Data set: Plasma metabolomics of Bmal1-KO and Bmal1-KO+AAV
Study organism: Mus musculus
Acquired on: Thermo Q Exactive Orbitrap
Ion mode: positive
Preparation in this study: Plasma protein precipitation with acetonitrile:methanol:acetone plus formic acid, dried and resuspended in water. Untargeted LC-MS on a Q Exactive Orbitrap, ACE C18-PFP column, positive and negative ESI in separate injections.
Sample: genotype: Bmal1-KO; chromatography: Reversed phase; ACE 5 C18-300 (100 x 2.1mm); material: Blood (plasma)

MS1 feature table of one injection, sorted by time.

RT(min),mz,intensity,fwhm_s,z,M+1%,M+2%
7.33,183.065,2.1e5,3,1,10,-
7.33,158.081,3.1e5,3,1,7,-
7.34,265.121,3.3e5,3,1,12,-
7.34,141.091,2.4e5,62,1,9,-
7.34,83.050,2.4e5,3,-,-,-
7.34,275.109,1.7e5,3,1,13,-
7.34,295.005,1.6e5,4,1,12,-
7.34,298.185,1.5e5,3,-,-,-
7.34,122.547,1.6e5,1,-,-,-
7.36,121.028,1.8e5,3,-,-,-
7.37,184.042,1.7e5,2,-,-,-
7.37,206.024,2.0e5,2,-,-,-
7.40,279.133,1.1e6,3,1,15,2
7.42,398.177,1.9e5,2,2,41,-
7.44,237.655,1.4e5,2,2,25,-
7.45,192.068,9.8e5,3,1,7,4
7.45,158.117,7.7e5,3,1,8,-
7.45,144.065,4.5e5,3,1,6,31
7.45,132.044,2.9e5,3,1,9,-
7.45,150.059,1.5e5,3,-,-,-
7.45,214.050,1.8e5,3,-,-,-
7.45,174.058,1.7e5,3,-,-,-
7.45,229.154,2.4e5,3,1,11,-
7.46,299.087,8.0e5,2,1,12,-
7.48,76.040,1.5e5,3,-,-,-
7.48,182.078,1.4e5,3,-,-,-
7.49,192.138,4.8e5,4,1,14,-
7.49,127.039,4.5e5,3,1,6,-
7.49,311.159,1.4e5,2,1,19,-
7.50,254.136,1.3e5,2,-,-,-
7.50,253.118,7.9e5,2,1,13,-
7.50,300.201,6.7e5,2,1,15,-
7.50,283.174,5.4e5,2,1,14,-
7.50,328.232,3.9e5,2,1,16,-
7.50,305.156,3.6e5,2,1,14,11
7.51,283.126,1.3e5,2,-,-,-
7.51,122.547,3.8e5,1,-,-,-
7.52,338.086,3.1e5,3,1,19,-
7.52,162.054,1.6e5,2,-,-,-
7.52,156.042,8.6e5,12,1,5,-
7.52,100.510,1.8e5,85,-,-,-
7.52,104.107,1.4e5,1,-,-,-
7.52,98.014,1.3e5,3,-,-,-
7.53,218.066,1.6e5,7,1,11,11
7.56,132.044,2.8e5,2,1,10,-
7.56,150.055,1.5e5,2,-,-,-
7.57,326.086,1.3e5,2,-,-,-
7.58,254.135,5.5e5,3,1,13,-
7.58,367.149,4.7e5,3,1,21,3
7.59,370.168,2.4e5,3,1,20,-
7.59,264.126,2.0e5,2,1,10,-
7.62,254.993,1.6e5,3,-,-,-
7.62,250.037,1.4e5,2,-,-,-
7.63,189.112,1.4e5,2,-,-,-
7.63,229.114,1.3e5,2,-,-,-
7.63,314.180,1.3e5,2,-,-,-
7.63,207.132,1.2e5,2,-,-,-
7.65,206.044,2.0e5,3,1,12,-
7.65,181.060,1.7e5,2,-,-,-
7.66,140.528,2.4e5,2,-,-,-
7.66,231.170,2.0e5,3,1,11,-
7.66,137.059,1.5e5,85,-,-,-
7.67,150.055,1.8e5,3,-,-,-
7.67,152.036,1.6e5,3,-,-,-
7.67,285.003,1.4e5,3,-,-,-
7.67,183.065,1.3e5,3,-,-,-
7.67,280.048,1.3e5,2,1,14,-
7.69,229.118,1.5e5,2,-,-,-
7.70,288.176,1.8e5,3,3,43,-
7.71,197.128,6.0e5,3,1,11,3
7.71,413.140,1.3e5,2,1,19,-
7.72,327.200,2.6e5,2,1,13,-
7.72,122.547,2.5e5,2,-,-,-
7.72,349.182,2.0e5,2,1,15,-
7.72,372.258,1.5e5,2,1,19,-
7.72,95.044,1.2e5,32,-,-,-
7.73,344.227,7.2e5,2,1,15,3
7.74,91.028,1.7e5,85,-,-,-
7.74,111.519,1.2e5,36,-,-,-
7.75,195.076,6.3e5,2,1,10,-
7.75,143.039,5.6e5,183,-,-,-
7.75,102.536,1.4e5,12,-,-,-
7.75,174.055,5.8e5,3,1,10,-
7.76,177.999,8.3e5,3,1,4,9
7.76,253.081,2.3e5,2,1,10,-
7.76,232.619,1.7e5,2,2,24,-
7.77,224.091,6.0e5,2,1,12,4
7.77,229.118,1.3e5,2,-,-,-
7.78,164.070,3.9e5,2,1,12,-
7.78,257.146,1.3e5,2,-,-,-
7.79,190.107,4.7e5,2,-,-,-
7.79,115.075,9.5e5,3,1,6,-
7.79,212.089,1.4e5,1,-,-,-
7.79,185.164,1.9e5,1,-,-,-
7.79,74.024,1.7e5,1,-,-,-
7.79,145.035,2.6e5,87,-,-,-
7.79,127.075,2.0e5,86,-,-,-
7.79,431.168,1.6e5,2,-,-,-
7.80,77.038,1.6e5,1,-,-,-
7.80,211.126,1.6e5,1,-,-,-
7.80,264.142,5.7e5,2,-,-,-
7.80,249.060,4.1e5,3,-,-,-
7.80,261.123,3.4e5,1,-,-,-
7.80,434.185,3.3e5,1,-,-,-
7.80,252.080,2.9e5,3,-,-,-
7.80,172.073,2.0e5,2,-,-,-
7.80,437.204,1.7e5,1,-,-,-
7.80,75.030,4.8e5,1,-,-,-
7.80,133.084,2.9e5,3,-,-,-
7.80,89.507,1.7e5,16,-,-,-
7.81,125.986,9.5e5,8,-,-,-
7.81,145.084,3.9e5,2,-,-,-
7.81,81.521,3.6e5,14,-,-,-
7.81,163.094,6.3e5,3,-,-,-
7.81,115.053,5.6e5,2,-,-,-
7.81,224.110,4.0e5,2,-,-,-
7.81,173.079,3.3e5,2,-,-,-
7.81,231.112,3.1e5,2,-,-,-
7.81,234.131,2.7e5,1,-,-,-
7.81,205.598,2.5e5,3,-,-,-
7.81,211.122,2.3e5,1,-,-,-
7.81,349.172,2.2e5,1,-,-,-
7.81,240.104,2.0e5,3,-,-,-
7.81,346.154,1.8e5,1,-,-,-
7.81,143.072,8.9e5,2,1,13,-
7.81,160.075,8.8e5,3,-,-,-
7.81,170.060,7.9e5,2,-,-,-
7.81,142.065,4.6e5,2,-,-,-
7.81,70.013,3.4e5,4,-,-,-
7.81,204.790,2.2e5,1,-,-,-
7.81,222.094,2.1e5,3,-,-,-
7.82,74.024,5.5e5,2,-,-,-
7.82,163.113,3.5e5,3,-,-,-
7.82,89.038,2.3e5,2,-,-,-
7.82,97.065,2.0e5,19,-,-,-
7.82,157.076,1.5e5,3,-,-,-
7.82,221.092,5.2e5,2,-,-,-
7.82,151.035,3.5e5,116,-,-,-
7.82,195.076,3.3e5,2,-,-,-
7.82,203.082,2.1e5,2,-,-,-
7.82,117.066,2.0e5,2,-,-,-
7.82,289.048,1.7e5,3,-,-,-
7.82,237.086,2.2e5,3,-,-,-
7.82,204.090,1.7e5,2,-,-,-
7.82,110.009,1.5e5,3,-,-,-
7.82,120.074,1.5e5,2,-,-,-
7.83,166.086,1.8e5,1,-,-,-
7.83,219.075,1.6e5,2,-,-,-
7.83,232.154,1.6e5,1,-,-,-
7.83,182.596,1.3e5,1,-,-,-
7.83,115.053,3.7e5,1,-,-,-
7.83,186.956,1.9e5,25,-,-,-
7.83,372.101,1.2e5,32,-,-,-
7.84,179.070,1.4e5,2,-,-,-
7.85,79.018,4.7e5,28,-,-,-
7.85,120.044,3.2e5,3,-,-,-
7.85,88.024,3.5e5,39,-,-,-
7.85,138.055,2.1e5,2,-,-,-
7.85,189.148,1.7e5,3,1,11,-
7.85,358.206,1.6e5,2,-,-,-
7.85,215.125,1.4e5,6,-,-,-
7.85,239.065,1.8e5,2,1,16,-
7.85,162.998,1.2e5,46,-,-,-
7.86,84.081,3.7e5,189,-,-,-
7.86,152.070,2.3e5,2,-,-,-
7.86,257.146,1.4e5,3,-,-,-
7.86,156.042,7.4e5,13,1,5,-
7.89,264.141,3.0e5,2,1,18,-
7.89,83.536,1.8e5,141,-,-,-
7.89,261.122,1.7e5,2,1,19,-
7.90,185.128,1.9e5,2,1,10,-
7.90,388.253,5.0e5,2,1,18,-
7.90,371.226,1.3e5,2,1,18,-
7.94,125.023,9.5e5,3,1,6,-
7.94,153.018,6.0e5,2,1,8,-
7.94,171.028,1.9e5,2,-,-,-
7.96,185.164,1.9e5,2,1,11,-
7.97,263.138,1.7e5,3,1,18,-
7.98,130.159,1.1e6,4,1,9,-
7.98,287.160,1.4e5,3,2,35,-
7.99,254.101,2.4e5,2,1,9,-
8.01,81.521,3.4e5,20,-,-,-
8.02,146.060,3.2e5,3,-,-,-
8.02,228.062,3.1e5,2,1,12,-
8.03,208.060,4.0e5,2,1,10,-
8.04,253.081,3.9e5,3,1,13,-
8.05,189.148,2.2e5,11,-,-,-
8.06,360.068,4.1e5,2,1,14,-
8.06,143.070,3.7e5,3,1,7,-
8.06,432.279,3.4e5,2,1,19,-
8.06,125.060,3.1e5,3,1,7,-
8.06,122.547,2.4e5,2,-,-,-
8.07,229.100,2.0e5,2,1,11,-
8.08,197.128,2.5e5,2,-,-,-
8.08,185.128,2.0e5,2,1,13,-
8.08,116.071,1.9e5,45,-,-,-
8.08,168.562,2.3e5,2,-,-,-
8.09,407.191,3.7e5,2,1,22,-
8.09,180.070,2.5e5,2,-,-,-
8.09,197.100,1.8e5,2,-,-,-
8.10,127.112,7.2e5,3,1,8,-
8.10,325.084,1.8e5,2,1,17,-
8.10,211.130,1.6e5,12,1,13,-
8.10,114.073,1.3e5,47,-,-,-
8.11,261.086,2.3e5,2,1,14,-
8.11,264.105,1.5e5,3,1,20,-
8.11,173.153,1.2e5,3,-,-,-
8.12,208.060,5.6e5,2,1,11,-
8.15,162.055,5.0e5,3,1,11,-
8.15,192.105,2.1e5,2,-,-,-
8.15,225.109,1.8e5,2,-,-,-
8.15,155.012,1.7e5,2,-,-,-
8.15,77.039,1.7e5,2,-,-,-
8.15,173.023,1.5e5,2,-,-,-
8.15,118.065,4.2e5,2,1,7,-
8.15,196.039,2.8e5,3,-,-,-
8.15,150.536,1.8e5,3,-,-,-
8.15,224.029,1.8e5,3,1,13,-
8.15,142.547,1.5e5,3,-,-,-
8.16,226.143,3.6e5,2,1,12,-
8.16,263.102,3.2e5,3,-,-,-
8.16,227.127,1.7e5,3,1,15,-
8.19,134.027,5.2e5,3,1,4,-
8.19,224.040,5.1e5,3,1,7,9
8.19,377.145,4.7e5,2,1,19,-
8.19,265.154,2.3e5,2,1,13,-
8.19,476.306,2.0e5,3,1,24,-
8.20,172.096,6.8e5,3,1,8,-
8.20,290.133,1.4e5,2,2,31,-
8.22,156.042,5.5e5,6,-,-,-
8.22,122.547,2.0e5,1,-,-,-
8.24,255.097,6.7e5,2,1,12,-
8.24,275.105,2.8e5,3,1,12,-
8.26,318.190,1.2e5,3,1,19,-
8.26,174.112,5.8e5,3,1,9,-
8.26,128.107,5.1e5,3,1,7,-
8.26,245.185,2.8e5,2,-,-,-
8.27,263.138,2.1e5,3,1,18,-
8.27,156.102,1.8e5,3,1,9,-
8.29,226.143,5.6e5,2,1,13,-
8.29,132.044,1.1e6,3,1,7,-
8.29,133.052,8.4e5,3,-,-,-
8.29,261.086,6.9e5,3,1,16,-
8.29,265.096,6.3e5,2,1,15,-
8.29,264.105,4.9e5,2,1,15,20
8.29,188.070,4.4e5,3,1,12,-
8.29,257.980,2.5e5,4,1,10,-
8.29,190.083,2.4e5,3,-,-,-
8.29,247.086,2.3e5,2,1,17,-
8.29,292.989,1.5e5,4,-,-,-
8.29,304.132,1.4e5,2,-,-,-
8.30,146.093,5.2e5,2,1,9,-
8.30,171.138,3.4e5,4,1,11,-
8.30,164.070,2.6e5,2,1,11,-
8.30,334.016,1.7e5,3,1,15,-
8.30,215.081,1.6e5,2,1,13,-
8.30,144.080,9.1e5,2,1,12,5
8.30,362.083,7.9e5,2,1,17,-
8.30,111.039,6.2e5,3,-,-,-
8.30,520.332,1.4e5,2,1,25,-
8.30,178.050,1.4e5,2,-,-,-
8.32,306.136,2.0e5,2,1,15,-
8.35,318.167,2.9e5,3,3,48,-
8.36,244.027,3.3e5,2,1,11,-
8.36,319.138,1.9e5,2,1,16,-
8.36,216.122,1.6e5,4,-,-,-
8.36,99.513,8.6e5,2,-,-,-
8.36,112.018,6.5e5,2,-,-,-
8.36,225.109,6.4e5,3,1,10,-
8.36,81.521,4.4e5,39,-,-,-
8.36,100.510,3.6e5,2,-,-,-
8.36,121.101,2.3e5,3,1,9,-
8.36,109.522,2.1e5,2,-,-,-
8.36,98.014,2.0e5,2,-,-,-
8.36,184.985,1.9e5,2,-,-,-
8.36,107.086,1.6e5,6,-,-,-
8.36,104.107,1.2e5,2,-,-,-
8.37,171.992,6.9e5,63,1,3,-
8.37,185.117,6.1e5,3,1,10,-
8.37,203.127,5.3e5,3,1,8,-
8.37,199.987,4.3e5,65,1,5,-
8.37,246.169,4.2e5,3,1,11,-
8.37,149.096,3.9e5,3,1,10,-
8.37,148.977,3.7e5,22,-,-,-
8.37,168.065,3.6e5,3,1,8,-
8.37,276.126,1.9e5,3,1,13,-
8.37,91.028,1.9e5,225,-,-,-
8.37,176.971,1.7e5,86,-,-,-
8.37,100.011,1.3e5,141,-,-,-
8.37,156.042,7.3e5,22,1,6,8
8.37,205.097,2.4e5,2,1,14,-
8.37,208.116,1.7e5,2,-,-,-
8.38,122.547,7.9e5,1,-,-,-
8.39,180.065,8.7e5,3,1,9,-
8.39,211.143,3.8e5,2,1,11,-
8.39,213.148,1.5e5,3,-,-,-
8.40,192.065,5.1e5,2,1,10,-
8.40,169.086,2.3e5,12,-,-,-
8.41,279.133,2.8e5,3,1,16,-
8.43,234.131,2.9e5,3,1,16,-
8.44,170.117,3.0e5,3,1,12,-
8.44,188.128,1.8e5,3,-,-,-
8.45,156.102,9.2e5,3,1,9,-
8.45,196.094,4.9e5,3,1,8,-
8.45,86.097,3.7e5,3,1,6,-
8.46,354.193,3.2e5,3,3,57,-
8.47,202.144,1.5e5,2,-,-,-
8.48,230.024,3.3e5,2,1,10,-
8.48,208.042,3.3e5,2,1,13,-
8.48,431.736,1.4e5,3,2,55,-
8.49,157.544,2.4e5,2,2,14,-
8.49,137.031,2.3e5,3,-,-,-
8.49,216.063,8.1e5,2,1,10,-
8.49,91.054,4.8e5,3,1,8,-
8.49,76.040,4.6e5,3,-,-,-
8.49,146.036,2.5e5,3,-,-,-
8.49,176.070,2.2e5,2,1,11,-
8.49,239.138,1.8e5,2,-,-,-
8.50,334.139,7.1e5,2,1,17,3
8.50,122.027,1.6e5,3,-,-,-
8.51,206.084,7.2e5,3,1,8,5
8.52,184.096,2.6e5,3,1,11,-
8.52,109.065,1.7e5,4,-,-,-
8.53,186.112,8.6e5,2,1,10,-
8.53,236.055,2.3e5,3,1,13,-
8.54,497.133,5.0e5,3,1,26,7
8.54,192.065,2.0e5,3,1,11,-
8.55,204.123,4.2e5,3,1,10,-
8.55,226.143,2.9e5,3,1,14,-
8.55,419.727,1.7e5,3,2,49,-
8.55,158.117,1.7e5,3,-,-,-
8.55,192.101,1.2e5,3,-,-,-
8.57,81.070,2.5e5,7,1,7,-
8.58,127.112,1.1e6,3,1,8,-
8.58,374.893,2.0e5,5,3,62,-
8.59,137.060,2.8e5,3,1,8,-
8.59,155.070,1.7e5,3,-,-,-
8.59,173.080,1.3e5,3,-,-,-
8.59,235.093,1.9e5,7,1,12,-
8.60,127.075,2.9e5,97,-,-,-
8.60,153.091,2.7e5,98,1,11,-
8.60,258.169,2.2e5,6,1,14,-
8.60,213.111,2.2e5,4,1,12,-
8.61,174.112,8.4e5,3,1,8,-
8.61,211.143,7.3e5,3,1,12,-
8.61,206.084,2.8e5,3,1,9,-
8.62,230.138,1.4e5,5,1,12,-
8.62,194.115,1.3e5,12,-,-,-
8.63,273.166,1.3e5,5,1,14,-
8.64,204.123,7.0e5,3,1,9,-
8.64,158.117,1.5e5,3,-,-,-
8.65,271.115,1.3e5,4,1,13,-
8.65,209.128,1.5e5,3,1,11,-
8.66,146.060,3.6e5,3,1,10,-
8.66,174.055,3.1e5,3,1,11,-
8.66,214.047,1.6e5,3,1,13,-
8.66,145.122,2.3e5,9,1,10,-
8.69,319.186,2.8e5,2,2,38,-
8.69,270.169,2.5e5,2,1,13,-
8.69,431.096,1.4e5,3,1,25,-
8.71,153.054,3.0e5,3,1,8,-
8.71,171.065,2.1e5,3,1,10,-
8.72,132.029,9.4e5,3,1,5,-
8.72,76.040,2.4e5,2,-,-,-
8.72,196.094,2.1e5,2,-,-,-
8.73,88.040,9.4e5,3,1,4,-
8.73,160.024,5.7e5,3,1,6,-
8.73,200.016,3.4e5,2,-,-,-
8.73,138.013,3.0e5,3,-,-,-
8.73,74.024,2.3e5,3,-,-,-
8.73,148.039,1.5e5,4,-,-,-
8.73,149.521,3.0e5,3,-,-,-
8.73,232.985,2.5e5,4,-,-,-
8.74,88.076,6.5e5,251,-,-,-
8.74,302.123,8.2e5,3,1,13,-
8.74,307.078,4.3e5,2,1,16,-
8.74,249.075,2.2e5,3,1,15,-
8.74,191.544,1.4e5,3,-,-,-
8.74,194.065,1.4e5,3,-,-,-
8.75,203.052,2.2e5,3,2,20,-
8.75,181.083,1.9e5,4,-,-,-
8.75,95.086,1.8e5,8,-,-,-
8.77,129.091,2.7e5,459,-,-,-
8.77,175.096,2.6e5,3,1,8,-
8.77,157.086,5.3e5,3,1,9,-
8.77,139.075,1.3e5,106,-,-,-
8.78,123.044,2.2e5,4,1,9,-
8.79,162.055,7.5e5,3,1,11,-
8.80,529.797,2.5e5,3,2,69,-
8.81,251.102,9.0e5,3,1,13,-
8.82,81.521,4.5e5,3,-,-,-
8.85,211.060,1.4e5,2,-,-,-
8.86,137.096,1.3e5,5,-,-,-
8.86,155.106,1.0e6,3,1,10,-
8.86,195.099,1.3e5,3,-,-,-
8.87,120.044,8.0e5,3,1,7,-
8.87,122.547,6.0e5,1,-,-,-
8.87,138.055,4.4e5,3,1,8,-
8.87,81.521,4.2e5,6,-,-,-
8.89,557.803,1.9e5,3,2,69,-
